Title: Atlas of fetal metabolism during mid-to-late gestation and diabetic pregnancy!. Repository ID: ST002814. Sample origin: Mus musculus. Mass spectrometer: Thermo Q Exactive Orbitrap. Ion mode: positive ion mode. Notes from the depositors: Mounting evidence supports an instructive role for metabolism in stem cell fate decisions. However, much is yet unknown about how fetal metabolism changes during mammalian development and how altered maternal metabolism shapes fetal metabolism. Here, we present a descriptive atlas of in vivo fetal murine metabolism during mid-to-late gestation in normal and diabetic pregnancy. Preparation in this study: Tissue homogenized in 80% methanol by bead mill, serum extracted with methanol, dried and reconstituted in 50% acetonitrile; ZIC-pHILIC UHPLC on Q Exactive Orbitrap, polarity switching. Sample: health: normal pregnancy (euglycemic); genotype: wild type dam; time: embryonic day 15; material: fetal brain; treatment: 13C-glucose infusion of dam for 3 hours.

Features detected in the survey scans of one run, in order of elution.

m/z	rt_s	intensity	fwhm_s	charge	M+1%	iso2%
484.274	584	2.6e4	22	-	-	-
249.045	584	2.6e4	12	-	-	-
283.079	584	2.5e4	12	-	-	-
649.928	584	2.5e4	35	-	-	-
772.038	584	2.4e4	19	-	-	-
127.039	584	2.3e4	16	-	-	-
719.088	584	2.3e4	32	-	-	-
567.967	584	1.8e4	25	-	-	-
258.662	584	1.6e4	25	-	-	-
211.848	584	1.6e4	22	-	-	-
78.865	584	1.4e4	35	-	-	-
212.127	587	1.1e5	19	-	-	-
277.102	587	1.1e5	19	-	-	-
290.145	587	8.6e4	19	-	-	-
551.951	587	7.0e4	35	1	26	-
283.018	587	6.4e4	22	1	28	-
212.078	587	4.7e4	83	-	-	-
262.138	587	3.8e4	19	-	-	-
744.080	587	3.5e4	22	-	-	-
221.148	587	2.9e4	29	-	-	-
145.097	587	2.4e4	51	-	-	-
619.316	587	2.0e4	22	-	-	-
208.190	587	1.4e4	283	-	-	-
289.038	587	1.2e4	13	-	-	-
188.091	587	1.2e4	29	-	-	-
304.160	590	9.1e4	19	-	-	-
827.752	590	4.6e4	32	-	-	-
265.055	590	4.1e4	29	-	-	-
386.230	590	3.6e4	22	-	-	-
115.095	590	1.5e4	49	-	-	-
332.184	590	1.5e4	348	-	-	-
276.154	593	7.9e4	26	-	-	-
247.093	593	1.5e4	22	-	-	-
370.232	593	1.1e4	23	-	-	-
993.100	593	1.1e4	22	-	-	-
336.139	597	1.7e5	16	-	-	-
516.184	597	1.6e5	13	1	20	-
290.097	597	1.6e5	23	1	9	-
626.213	597	1.3e5	13	-	-	-
287.086	597	1.3e5	19	-	-	-
488.162	597	1.0e5	19	-	-	-
212.013	597	9.6e4	58	-	-	-
647.142	597	9.4e4	16	-	-	-
424.154	597	8.6e4	19	-	-	-
70.129	597	8.2e4	13	-	-	-
812.090	597	7.9e4	16	-	-	-
350.154	597	7.7e4	19	-	-	-
612.178	597	7.5e4	19	-	-	-
322.123	597	6.8e4	16	-	-	-
834.063	597	6.0e4	16	-	-	-
446.115	597	5.2e4	19	-	-	-
158.044	597	4.6e4	19	-	-	-
547.162	597	4.4e4	13	-	-	-
269.076	597	3.1e4	13	-	-	-
394.144	597	2.9e4	16	-	-	-
447.037	597	2.9e4	13	-	-	-
460.166	597	2.7e4	16	-	-	-
932.037	597	2.3e4	13	-	-	-
76.273	597	2.3e4	13	-	-	-
241.081	597	1.8e4	13	-	-	-
451.165	597	1.7e4	13	-	-	-
245.077	597	1.5e4	16	-	-	-
363.149	597	1.1e4	13	-	-	-
404.024	600	1.9e5	20	1	13	-
192.050	600	9.3e4	17	-	-	-
187.000	600	5.9e4	23	-	-	-
305.039	600	4.3e4	16	-	-	-
349.060	600	3.6e4	13	-	-	-
204.026	600	3.4e4	17	-	-	-
340.079	600	3.0e4	16	-	-	-
452.149	600	1.8e4	13	-	-	-
190.010	600	1.8e4	17	-	-	-
257.168	600	1.7e4	530	-	-	-
279.100	600	1.2e4	150	-	-	-
167.106	600	1.1e4	175	-	-	-
366.149	603	1.2e5	20	-	-	-
554.140	603	3.7e4	20	-	-	-
235.117	603	2.9e4	596	-	-	-
206.055	603	1.5e4	43	-	-	-
173.117	603	1.1e4	33	-	-	-
84.044	603	1.1e4	29	-	-	-
238.037	606	1.3e5	20	-	-	-
291.081	606	8.0e4	16	-	-	-
160.096	606	3.7e4	407	-	-	-
212.050	606	2.8e4	45	-	-	-
313.063	606	2.6e4	16	-	-	-
74.097	606	2.6e4	46	-	-	-
156.083	606	1.7e4	23	-	-	-
218.149	606	1.3e4	23	-	-	-
201.159	606	8.6e3	137	-	-	-
308.081	610	1.9e5	13	2	23	-
190.107	610	1.9e5	375	-	-	-
194.117	610	1.2e5	379	-	-	-
212.105	610	1.1e5	43	-	-	-
669.076	610	1.0e5	16	1	43	56
399.143	610	9.7e4	23	-	-	-
146.165	610	5.0e4	16	-	-	-
824.244	610	4.7e4	16	-	-	-
212.137	610	4.7e4	64	-	-	-
313.174	610	4.5e4	358	-	-	-
